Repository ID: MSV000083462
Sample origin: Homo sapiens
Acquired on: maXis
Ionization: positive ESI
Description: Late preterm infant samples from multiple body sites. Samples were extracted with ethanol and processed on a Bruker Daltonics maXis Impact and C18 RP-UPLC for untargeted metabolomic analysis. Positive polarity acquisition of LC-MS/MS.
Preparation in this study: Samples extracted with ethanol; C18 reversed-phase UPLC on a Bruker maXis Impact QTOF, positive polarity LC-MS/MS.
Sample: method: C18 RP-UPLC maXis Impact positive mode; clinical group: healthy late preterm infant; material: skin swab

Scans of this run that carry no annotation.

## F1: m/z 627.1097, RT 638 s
99.0801 [19]  117.0929 [17]  155.0779 [19]  174.0718 [40]  175.0687 [18]  175.1310 [26]  203.0949 [24]  232.1114 [21]  233.1113 [26]  380.2491 [19]  389.2523 [24]  415.9759 [18]  438.2861 [31]  447.2979 [33]  457.9975 [35]  467.3101 [19]  477.9906 [24]  478.9944 [17]  480.0072 [28]  505.3375 [32]  542.0118 [74]  560.0208 [43]  563.3736 [21]  622.0395 [21]  623.0383 [109]  624.0377 [999]  624.3820 [23]  625.0370 [132]

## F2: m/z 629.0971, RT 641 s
117.0949 [13]  155.0802 [20]  157.1039 [15]  161.0862 [10]  186.1261 [13]  232.1122 [12]  249.0599 [14]  261.1377 [11]  268.8751 [16]  286.8859 [14]  288.8757 [10]  329.1802 [10]  380.2497 [12]  389.2513 [16]  409.2670 [17]  409.7642 [11]  438.2909 [17]  438.7904 [12]  445.2807 [12]  447.2946 [23]  467.3128 [16]  467.8089 [12]  496.3310 [10]  505.3428 [20]  563.3727 [21]  619.4133 [10]  621.4180 [20]  629.0967 [999]

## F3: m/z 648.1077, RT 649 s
115.0754 [20]  117.0912 [23]  203.0944 [19]  233.1783 [26]  337.1058 [286]  338.1077 [48]  380.2417 [29]  389.2536 [19]  409.2604 [22]  496.3325 [24]  496.8324 [25]  505.3376 [21]  563.3781 [33]  621.4170 [22]  648.1097 [999]

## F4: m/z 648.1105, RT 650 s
203.0953 [20]  233.1763 [14]  313.1988 [19]  337.1063 [225]  338.1109 [33]  380.2441 [19]  389.2497 [38]  409.2763 [18]  438.2930 [35]  447.2966 [47]  467.3064 [23]  496.3353 [19]  496.8324 [17]  505.3372 [21]  506.3409 [15]  563.3779 [50]  597.3134 [18]  621.4263 [26]  648.1102 [999]

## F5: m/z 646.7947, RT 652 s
99.0817 [178]  117.0918 [332]  155.0773 [171]  174.0703 [196]  203.0941 [273]  215.1511 [167]  232.1120 [219]  249.0651 [171]  261.1363 [150]  273.1854 [118]  313.1996 [256]  337.1067 [999]  371.2395 [130]  380.2485 [159]  380.7476 [125]  389.2522 [277]  409.2638 [198]  438.2882 [357]  438.7903 [164]  447.2965 [262]  467.3061 [212]  496.3322 [237]  496.8306 [190]  505.3340 [294]  525.3607 [194]  563.3785 [220]  564.3807 [145]  621.4168 [181]

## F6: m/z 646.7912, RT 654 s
99.0814 [146]  115.0704 [127]  117.0918 [235]  155.0802 [270]  157.1002 [133]  174.0732 [212]  175.1341 [172]  203.0905 [285]  215.1429 [155]  232.1150 [235]  233.1828 [174]  337.1071 [999]  351.2276 [122]  380.2513 [208]  380.7495 [159]  389.2514 [265]  409.2658 [215]  409.7753 [139]  438.2938 [195]  447.2943 [380]  467.3022 [170]  505.3392 [350]  525.3558 [148]  525.8558 [150]  554.3714 [144]  563.3798 [315]  621.4140 [352]  622.4292 [190]

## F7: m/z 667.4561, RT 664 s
155.0786 [23]  186.1259 [24]  203.0985 [24]  204.0923 [26]  351.2170 [24]  371.2421 [31]  380.2499 [22]  389.2594 [49]  409.2692 [40]  429.2953 [27]  438.2870 [22]  447.2930 [27]  496.8350 [26]  503.3290 [28]  505.3366 [51]  563.3802 [22]  621.4247 [46]  667.4575 [999]

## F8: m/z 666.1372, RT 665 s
117.0940 [548]  155.0813 [362]  203.0928 [332]  233.1775 [315]  261.1350 [504]  371.2408 [289]  380.2420 [375]  380.7458 [352]  389.2501 [425]  409.2684 [634]  437.7849 [266]  438.2891 [999]  438.7905 [275]  447.2951 [883]  448.2979 [309]  467.8171 [368]  496.3303 [561]  505.3372 [614]  525.3551 [309]  554.8663 [292]  563.3793 [651]  621.4266 [647]  663.4719 [372]

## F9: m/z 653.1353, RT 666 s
87.0452 [49]  108.0873 [91]  115.0757 [45]  117.0895 [88]  137.1068 [52]  157.1216 [44]  175.1317 [100]  186.1226 [46]  233.1809 [87]  331.2052 [70]  337.1038 [999]  338.1111 [337]  387.2401 [46]  389.2546 [66]  445.2773 [49]  447.2946 [55]  505.3344 [56]  563.3843 [58]  621.4321 [52]

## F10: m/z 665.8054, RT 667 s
115.0759 [403]  117.0928 [692]  174.0692 [435]  175.1316 [659]  203.0935 [291]  232.1162 [323]  331.2182 [288]  351.2316 [669]  351.7206 [291]  371.2429 [567]  380.2443 [349]  380.7563 [400]  389.2475 [477]  409.2703 [833]  409.7797 [381]  437.2798 [359]  438.2920 [775]  438.7942 [522]  447.2948 [999]  448.2994 [301]  467.3065 [483]  496.3294 [349]  505.3291 [378]  525.3511 [420]  563.3799 [583]  583.3956 [301]  621.4282 [557]  663.4689 [381]

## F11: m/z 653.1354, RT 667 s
87.0457 [63]  108.0863 [132]  117.0903 [97]  137.1085 [45]  157.1210 [49]  175.1336 [136]  186.1235 [47]  233.1755 [67]  331.2093 [47]  337.1060 [999]  338.1102 [200]  389.2541 [85]  447.2834 [46]  505.3366 [67]  563.3791 [50]  621.4226 [51]

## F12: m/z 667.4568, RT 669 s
117.0924 [16]  155.0786 [12]  175.1376 [14]  203.0915 [11]  215.1480 [11]  232.1179 [11]  233.1136 [13]  351.2281 [17]  351.7252 [15]  371.2427 [17]  380.2481 [32]  380.7613 [12]  389.2508 [37]  409.2682 [29]  438.2922 [27]  438.7877 [20]  447.2958 [47]  458.3096 [13]  466.2988 [11]  467.3142 [33]  496.3335 [18]  505.3313 [21]  525.3466 [17]  554.3688 [18]  563.3769 [39]  621.4156 [15]  622.4255 [14]  667.4573 [999]

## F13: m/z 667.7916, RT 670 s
117.0909 [29]  157.1040 [15]  157.1230 [11]  175.1325 [15]  186.1276 [10]  313.2028 [21]  331.2098 [18]  342.2128 [11]  351.2272 [11]  380.2492 [31]  380.7536 [11]  389.2420 [23]  409.2686 [29]  409.7694 [18]  410.2704 [10]  429.2817 [12]  438.2857 [44]  438.7915 [22]  447.2949 [39]  467.3073 [15]  467.8157 [14]  496.3374 [31]  505.3383 [22]  525.3463 [20]  563.3809 [22]  564.3785 [15]  621.4179 [43]  667.7909 [999]

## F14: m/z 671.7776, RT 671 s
268.8674 [39]  286.8866 [48]  288.8837 [34]  447.2941 [29]  448.3006 [28]  563.3729 [35]  621.4149 [47]  667.4586 [48]  667.7878 [128]  668.0357 [30]  668.1245 [999]  668.3356 [37]  668.4594 [798]  668.7941 [389]  669.1318 [60]  669.4095 [32]

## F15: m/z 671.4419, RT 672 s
250.8682 [18]  251.0604 [16]  268.8697 [28]  286.8878 [48]  288.8830 [18]  307.1112 [16]  563.3771 [25]  621.4315 [26]  667.4653 [50]  667.7928 [813]  668.1254 [999]  668.2904 [19]  668.4601 [576]  668.7946 [246]  669.1342 [73]  669.4230 [23]

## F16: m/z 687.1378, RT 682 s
117.0934 [24]  175.1357 [20]  186.1232 [25]  337.1049 [33]  351.2317 [36]  380.2470 [20]  389.2506 [19]  400.2662 [17]  409.2673 [42]  409.7775 [26]  438.2912 [36]  445.2755 [17]  447.2913 [40]  448.2883 [18]  466.2662 [20]  467.3069 [37]  496.3255 [26]  505.3329 [30]  525.3503 [28]  554.3677 [19]  563.3905 [21]  621.4266 [32]  622.4362 [18]  679.4670 [51]  680.4693 [22]  687.1373 [999]

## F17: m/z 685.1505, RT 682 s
117.0894 [490]  186.1239 [586]  203.0925 [333]  302.2134 [357]  351.2258 [461]  380.2476 [714]  389.2521 [626]  409.2691 [911]  409.7696 [558]  438.2862 [750]  438.7880 [369]  447.2928 [770]  466.2970 [313]  466.8036 [341]  467.3177 [457]  467.8113 [478]  496.3420 [630]  505.3381 [999]  506.3394 [309]  525.3470 [381]  525.8510 [578]  554.8748 [401]  563.3757 [754]  564.3902 [329]  583.3997 [329]  621.4112 [726]  679.4653 [819]  681.4728 [441]

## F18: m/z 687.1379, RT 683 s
117.0893 [26]  157.1042 [16]  175.1327 [31]  203.0958 [21]  215.1461 [17]  337.1070 [27]  351.2289 [18]  351.7274 [16]  380.2491 [41]  389.2575 [27]  400.2611 [20]  409.2713 [38]  409.7715 [22]  410.2632 [16]  438.2892 [39]  438.7927 [30]  447.2958 [39]  448.2980 [29]  467.3055 [35]  496.3302 [37]  505.3359 [25]  525.3489 [20]  563.3760 [44]  603.4067 [17]  621.4203 [24]  679.4671 [44]  680.4731 [20]  687.1378 [999]

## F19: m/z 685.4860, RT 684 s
117.0926 [524]  175.1337 [366]  186.1197 [366]  233.1756 [405]  331.2100 [299]  337.0978 [396]  351.2265 [466]  371.2467 [273]  380.2475 [508]  381.2541 [279]  389.2525 [321]  409.2690 [779]  409.7693 [396]  438.2904 [893]  438.7914 [424]  447.2934 [999]  467.3152 [661]  496.3285 [502]  496.8332 [273]  505.3334 [706]  525.3557 [619]  525.8530 [447]  554.3694 [318]  563.3827 [304]  583.3895 [329]  621.4118 [541]  679.4578 [455]  680.4576 [427]

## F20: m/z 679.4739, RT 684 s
175.1311 [131]  302.2082 [68]  337.1043 [585]  338.1077 [146]  365.1391 [999]  366.1414 [301]  380.2455 [92]  389.2594 [121]  409.2692 [157]  409.7715 [109]  429.2784 [70]  438.2845 [261]  438.7913 [79]  467.3117 [154]  467.8113 [74]  495.3240 [93]  496.3314 [101]  496.8345 [77]  505.3375 [164]  524.3376 [93]  525.3510 [74]  545.3755 [83]  563.3792 [120]  621.4200 [80]  676.7875 [72]  677.1257 [140]  677.4079 [175]  677.7812 [72]

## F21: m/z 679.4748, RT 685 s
117.0914 [73]  186.1244 [106]  215.1462 [80]  337.1071 [636]  338.1104 [119]  351.2239 [129]  365.1364 [999]  366.1390 [246]  380.2443 [155]  380.7466 [66]  389.2516 [97]  409.2674 [168]  409.7690 [90]  429.2855 [71]  438.2896 [241]  438.7942 [82]  447.2981 [207]  467.3123 [178]  468.3098 [89]  496.3287 [65]  496.8358 [99]  505.3355 [128]  525.3510 [125]  525.8658 [73]  554.3751 [69]  563.3723 [70]  621.4202 [74]  677.4124 [147]

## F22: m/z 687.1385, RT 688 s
99.0795 [14]  117.0923 [21]  157.1033 [14]  313.2013 [18]  351.2289 [16]  380.2483 [35]  380.7551 [18]  389.2534 [33]  409.2674 [50]  409.7700 [18]  438.2876 [41]  447.2945 [44]  448.2924 [18]  467.3141 [40]  467.8139 [13]  496.3314 [21]  496.8241 [15]  505.3390 [43]  525.3481 [20]  525.8553 [19]  554.3746 [15]  563.3801 [37]  583.3903 [18]  621.4216 [43]  622.4296 [15]  679.4592 [43]  680.4763 [16]  687.1381 [999]

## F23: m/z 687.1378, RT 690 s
117.0919 [38]  175.1335 [17]  186.1225 [18]  313.1974 [15]  331.2068 [16]  371.2439 [19]  380.2453 [30]  389.2502 [33]  409.2704 [51]  409.7691 [24]  438.2885 [36]  438.7899 [25]  447.2960 [36]  467.3056 [23]  467.8133 [24]  496.3272 [28]  496.8323 [17]  505.3359 [28]  525.3540 [23]  554.3649 [16]  554.8740 [20]  563.3846 [26]  564.3834 [15]  621.4207 [32]  622.4268 [15]  679.4622 [41]  680.4549 [15]  687.1379 [999]

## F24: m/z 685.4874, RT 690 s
117.0911 [362]  157.1019 [314]  175.1326 [534]  186.1237 [345]  233.1766 [356]  313.2008 [282]  342.2210 [284]  342.7183 [303]  351.2285 [469]  380.2484 [630]  380.7567 [353]  389.2530 [475]  409.2703 [707]  409.7718 [266]  438.2924 [980]  438.7908 [524]  447.2943 [999]  467.3113 [694]  467.8112 [757]  496.3318 [499]  496.8376 [368]  505.3377 [519]  525.3481 [416]  563.3796 [689]  621.4219 [617]  622.4246 [371]  679.4651 [960]  680.4599 [360]

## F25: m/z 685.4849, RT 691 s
117.0912 [275]  186.1214 [478]  233.1786 [279]  313.2003 [385]  331.2104 [377]  351.2300 [345]  371.2446 [304]  380.2476 [659]  380.7467 [239]  389.2576 [656]  400.2645 [347]  409.2693 [619]  438.2872 [587]  438.7854 [475]  447.2976 [896]  448.3017 [301]  467.3103 [999]  467.8126 [461]  496.3288 [426]  496.8324 [410]  505.3349 [670]  525.3561 [234]  525.8513 [263]  554.3687 [287]  563.3807 [769]  621.4279 [929]  622.4275 [309]  679.4673 [426]

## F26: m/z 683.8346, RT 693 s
117.0919 [541]  157.1027 [614]  175.1348 [578]  186.1228 [433]  337.1103 [360]  351.2254 [288]  351.7244 [343]  365.1354 [543]  366.1404 [583]  380.2495 [974]  380.7473 [301]  389.2501 [995]  409.2655 [926]  409.7706 [631]  438.2884 [816]  438.7907 [339]  447.2957 [999]  467.3105 [720]  467.8097 [494]  496.3341 [581]  496.8253 [307]  505.3369 [747]  554.3685 [334]  563.3782 [494]  583.3920 [336]  621.4277 [587]  679.4645 [743]  680.4739 [357]

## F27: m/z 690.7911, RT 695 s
174.0698 [18]  175.1351 [20]  233.1808 [17]  447.3018 [21]  686.8011 [69]  687.1375 [937]  687.3564 [20]  687.4723 [999]  687.5902 [33]  687.6816 [20]  687.8061 [667]  688.0129 [21]  688.1407 [177]  688.4771 [73]  688.8029 [18]

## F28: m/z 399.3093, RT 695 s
115.9645 [139]  116.9724 [60]  117.9591 [87]  133.9739 [64]  135.9737 [47]  149.9795 [47]  245.9406 [47]  399.3107 [999]

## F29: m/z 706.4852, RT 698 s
115.0745 [49]  117.0908 [42]  157.1044 [43]  157.1284 [41]  313.1956 [37]  342.2185 [34]  365.0749 [34]  365.1365 [489]  366.1366 [115]  389.2522 [65]  409.2643 [63]  409.7656 [37]  438.2973 [36]  447.2930 [62]  467.3123 [59]  496.3267 [36]  496.8328 [42]  612.9232 [35]  621.4161 [44]  679.4628 [71]  706.4846 [999]

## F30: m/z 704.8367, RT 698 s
99.0823 [102]  117.0934 [96]  157.1258 [118]  186.1243 [79]  351.2219 [84]  365.1387 [999]  380.2402 [102]  409.2705 [92]  409.7678 [121]  438.2924 [82]  438.7973 [81]  447.2974 [86]  467.3029 [91]  487.3042 [84]  496.3354 [191]  505.3358 [136]  525.8517 [79]  621.4144 [126]  679.4590 [137]  690.4756 [123]

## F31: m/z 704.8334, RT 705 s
117.0921 [199]  157.1040 [251]  175.1316 [181]  186.1235 [158]  313.1977 [215]  365.1387 [999]  371.2391 [155]  380.2506 [321]  389.2554 [304]  400.2631 [150]  409.2645 [447]  409.7675 [204]  429.2816 [153]  438.2881 [400]  438.7883 [281]  447.2957 [367]  448.2946 [168]  466.3137 [160]  467.3091 [310]  496.3321 [312]  496.8279 [146]  505.3403 [361]  525.3521 [300]  554.3790 [185]  563.3755 [457]  621.4221 [300]  679.4633 [366]  680.4620 [175]

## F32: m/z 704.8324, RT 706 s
117.0894 [265]  175.1316 [158]  186.1260 [226]  342.2231 [127]  351.2266 [205]  365.1360 [999]  366.1450 [155]  380.2438 [276]  389.2466 [401]  409.2664 [414]  409.7679 [216]  429.2849 [146]  438.2906 [561]  438.7928 [319]  447.2909 [407]  448.2984 [150]  467.3034 [313]  467.8174 [199]  496.3305 [493]  496.8327 [286]  505.3292 [393]  554.3727 [219]  554.8783 [157]  563.3789 [276]  564.3777 [125]  583.3921 [140]  621.4200 [491]  679.4631 [345]

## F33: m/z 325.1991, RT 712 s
115.9631 [176]  116.9732 [396]  118.9666 [145]  133.9736 [163]  192.8742 [163]  210.8841 [335]  212.8786 [79]  215.8910 [248]  220.8700 [286]  222.8640 [85]  228.8947 [575]  230.8709 [251]  231.9046 [79]  233.9003 [999]  234.8993 [96]  235.8980 [142]  238.8794 [465]  239.8813 [76]  240.8726 [120]  243.8814 [146]  251.9108 [471]  252.9103 [110]  253.9078 [137]  256.8894 [376]  261.8963 [559]  262.8963 [136]  263.8900 [191]  279.9081 [208]

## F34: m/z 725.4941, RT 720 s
351.2236 [102]  409.2651 [81]  438.2805 [87]  725.4948 [999]

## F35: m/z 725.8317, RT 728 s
115.0787 [14]  117.0881 [14]  186.1252 [16]  380.2510 [16]  467.3044 [29]  554.3772 [18]  679.4631 [14]  725.8290 [999]

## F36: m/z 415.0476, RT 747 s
105.0330 [285]  149.0598 [999]  150.0650 [102]  150.9832 [99]  168.9954 [41]  176.9967 [46]  194.9716 [25]  195.0101 [103]  196.0124 [19]  210.9890 [17]  212.9841 [132]  220.9902 [45]  230.9979 [42]  239.0013 [149]  240.0011 [26]  248.8997 [19]  257.0143 [22]  258.0109 [19]  265.0154 [81]  283.0264 [244]  284.0281 [71]  415.0521 [20]
